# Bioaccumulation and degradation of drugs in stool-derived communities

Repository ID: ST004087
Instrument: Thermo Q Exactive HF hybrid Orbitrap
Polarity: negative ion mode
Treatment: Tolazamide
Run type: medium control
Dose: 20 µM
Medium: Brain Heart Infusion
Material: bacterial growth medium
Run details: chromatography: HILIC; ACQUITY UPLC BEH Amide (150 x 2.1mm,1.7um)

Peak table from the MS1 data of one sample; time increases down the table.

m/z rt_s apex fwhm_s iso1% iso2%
168.042 172 2.2e5 3 - -
311.037 172 2.2e5 2 - -
533.136 172 2.1e5 2 - -
475.131 172 2.0e5 2 - -
304.145 172 2.0e5 2 - -
358.173 172 1.8e5 3 - -
416.251 172 1.7e5 4 - -
320.146 172 1.7e5 2 - -
557.258 172 1.6e5 2 - -
245.014 172 1.4e5 2 - -
99.925 172 1.4e5 2 - -
403.183 173 1.4e6 6 17 -
116.071 173 1.2e6 11 8 -
433.194 173 9.5e5 2 - -
228.064 173 6.6e5 3 - -
373.192 173 4.7e5 2 - -
419.179 173 4.2e5 2 - -
276.139 173 3.4e5 2 - -
167.997 173 2.9e5 2 - -
373.221 173 2.8e5 2 - -
396.189 173 2.4e5 2 - -
187.108 173 1.5e5 13 - -
489.184 173 1.4e5 3 - -
547.199 173 1.0e6 1 - -
323.029 173 7.8e5 2 - -
304.115 173 6.2e5 3 - -
460.205 173 4.3e5 5 - -
544.226 173 3.4e5 2 - -
329.147 173 3.2e5 2 - -
587.269 173 3.1e5 2 - -
543.690 173 2.8e5 2 - -
518.173 173 2.5e5 2 - -
447.173 173 2.5e5 4 - -
348.141 173 2.1e5 2 - -
114.055 173 1.3e5 11 - -
272.173 174 1.5e6 3 11 -
246.109 174 8.0e5 2 - -
253.131 174 7.0e5 2 - -
473.091 174 4.9e5 2 - -
178.072 174 4.6e5 2 - -
343.162 174 3.1e5 2 - -
547.289 174 2.0e5 2 - -
400.231 174 1.6e5 3 - -
161.056 174 1.1e6 2 - -
115.003 174 1.0e6 2 - -
191.011 174 8.2e5 3 - -
114.019 174 5.5e5 2 - -
537.063 174 5.2e5 2 - -
133.027 174 4.8e5 2 - -
185.056 174 4.1e5 3 - -
677.339 174 4.1e5 2 - -
303.060 174 3.6e5 1 - -
206.066 174 2.7e5 2 - -
405.071 174 2.5e5 2 - -
329.195 174 2.4e5 2 - -
236.023 174 2.2e5 3 - -
415.124 174 3.9e5 2 - -
373.065 174 3.7e5 2 - -
371.157 174 3.4e5 3 - -
301.044 174 2.6e5 2 - -
97.238 174 2.2e5 2 - -
198.991 174 2.0e5 2 - -
310.152 174 1.9e5 3 - -
543.242 174 1.8e5 2 - -
166.965 174 1.7e5 4 - -
277.033 174 1.4e5 3 - -
483.294 175 9.1e5 3 30 -
342.144 175 5.9e5 3 - -
257.125 175 4.5e5 4 - -
308.162 175 4.5e5 3 - -
420.022 175 4.4e5 2 - -
257.114 175 4.3e5 2 - -
197.895 175 3.5e5 2 - -
264.147 175 2.8e5 3 - -
96.701 175 2.1e5 2 - -
355.103 175 1.8e5 2 - -
271.013 175 1.6e5 2 - -
322.045 175 1.2e6 3 9 -
303.131 175 7.0e5 3 - -
202.083 175 5.9e5 3 - -
443.632 175 4.5e5 3 50 -
158.925 175 4.4e5 2 - -
210.962 175 3.8e5 2 - -
581.271 175 3.2e5 2 - -
559.238 175 3.2e5 4 - -
401.108 175 3.0e5 2 - -
178.884 175 2.9e5 2 - -
331.055 175 2.7e5 3 - -
164.956 175 2.7e5 3 - -
216.928 175 2.7e5 2 - -
314.906 175 2.1e5 2 - -
332.110 175 2.0e5 5 - -
358.066 175 1.9e5 2 - -
80.963 175 1.8e5 2 - -
401.216 175 1.6e5 5 - -
376.136 176 3.0e5 3 - -
372.081 176 2.7e5 2 - -
412.113 176 2.6e5 3 - -
204.015 176 2.5e5 2 - -
406.076 176 2.2e5 3 - -
238.002 176 2.2e5 2 - -
152.002 176 1.4e5 2 - -
467.035 176 1.2e6 1 - -
300.049 176 6.4e5 2 - -
301.188 176 3.0e5 4 - -
297.083 176 3.0e5 2 - -
364.066 176 2.5e5 3 - -
270.157 176 1.8e5 2 - -
423.665 176 1.7e5 3 - -
191.974 176 1.3e5 3 - -
274.105 177 1.2e6 3 13 -
369.058 177 9.5e5 2 - -
543.170 177 7.3e5 2 - -
673.270 177 6.2e5 3 34 -
362.121 177 5.2e5 3 - -
433.158 177 4.7e5 3 - -
383.059 177 4.4e5 3 - -
404.131 177 3.6e5 2 - -
330.071 177 2.7e5 3 - -
479.146 177 1.9e5 2 - -
248.078 177 1.9e5 3 - -
218.067 177 1.3e5 3 - -
309.132 177 1.4e6 2 - -
246.073 177 1.4e6 2 - -
445.193 177 1.3e6 2 - -
308.099 177 1.3e6 3 10 -
266.088 177 9.3e5 3 - -
180.148 177 7.7e5 2 - -
195.051 177 5.6e5 3 - -
328.174 177 4.9e5 2 - -
420.174 177 4.6e5 3 - -
117.018 177 4.2e5 24 - -
268.055 177 4.0e5 2 - -
236.077 177 3.9e5 4 - -
379.136 177 3.0e5 3 - -
262.105 177 2.6e5 4 - -
251.115 177 2.4e5 3 - -
293.099 177 2.3e5 5 - -
174.101 177 1.4e6 2 - -
393.222 177 1.4e6 2 - -
188.067 177 1.2e6 2 - -
259.105 177 1.1e6 2 - -
242.151 177 1.1e6 3 - -
292.115 177 1.0e6 2 - -
156.077 177 9.7e5 3 - -
345.214 177 9.0e5 2 - -
567.334 177 8.7e5 2 - -
155.059 177 7.8e5 2 - -
619.305 177 6.9e5 2 - -
444.247 177 6.2e5 3 - -
387.152 177 4.3e5 3 - -
93.045 177 4.1e5 2 - -
521.328 177 4.1e5 2 - -
110.071 177 4.0e5 2 - -
61.987 177 3.4e5 16 - -
351.141 177 3.1e5 2 - -
673.317 177 2.7e5 3 - -
137.035 177 2.6e5 2 - -
455.262 177 2.6e5 2 - -
430.231 177 2.6e5 3 - -
206.067 177 2.5e5 3 - -
165.040 177 2.3e5 3 - -
108.056 177 1.9e5 2 - -
313.188 177 1.9e5 2 - -
459.258 177 1.7e5 2 - -
473.274 177 1.6e5 3 - -
531.279 177 1.6e5 3 - -
346.137 177 1.6e5 2 - -
95.024 177 1.5e5 11 - -
616.259 177 1.4e5 3 - -
425.180 177 1.4e5 2 - -
190.072 178 1.1e6 4 13 39
68.995 178 8.6e5 15 - -
325.162 178 7.7e5 1 - -
153.148 178 7.1e5 1 - -
239.115 178 6.6e5 2 - -
472.205 178 5.3e5 2 75 -
119.034 178 4.9e5 4 - -
358.210 178 4.9e5 2 - -
359.194 178 4.7e5 3 - -
289.116 178 4.6e5 3 - -
376.101 178 4.1e5 2 - -
372.225 178 4.1e5 2 - -
317.110 178 4.0e5 4 - -
505.179 178 4.0e5 3 27 -
423.163 178 3.9e5 4 - -
280.104 178 3.9e5 4 - -
146.095 178 3.5e5 2 - -
367.136 178 3.4e5 3 - -
516.279 178 3.2e5 2 - -
250.093 178 3.2e5 3 - -
460.242 178 3.1e5 3 - -
326.147 178 3.1e5 2 - -
402.236 178 3.0e5 2 - -
388.220 178 2.7e5 2 - -
340.163 178 2.5e5 3 - -
367.174 178 2.3e5 2 - -
408.199 178 2.2e5 1 - -
416.215 178 2.1e5 2 - -
276.084 178 2.0e5 5 - -
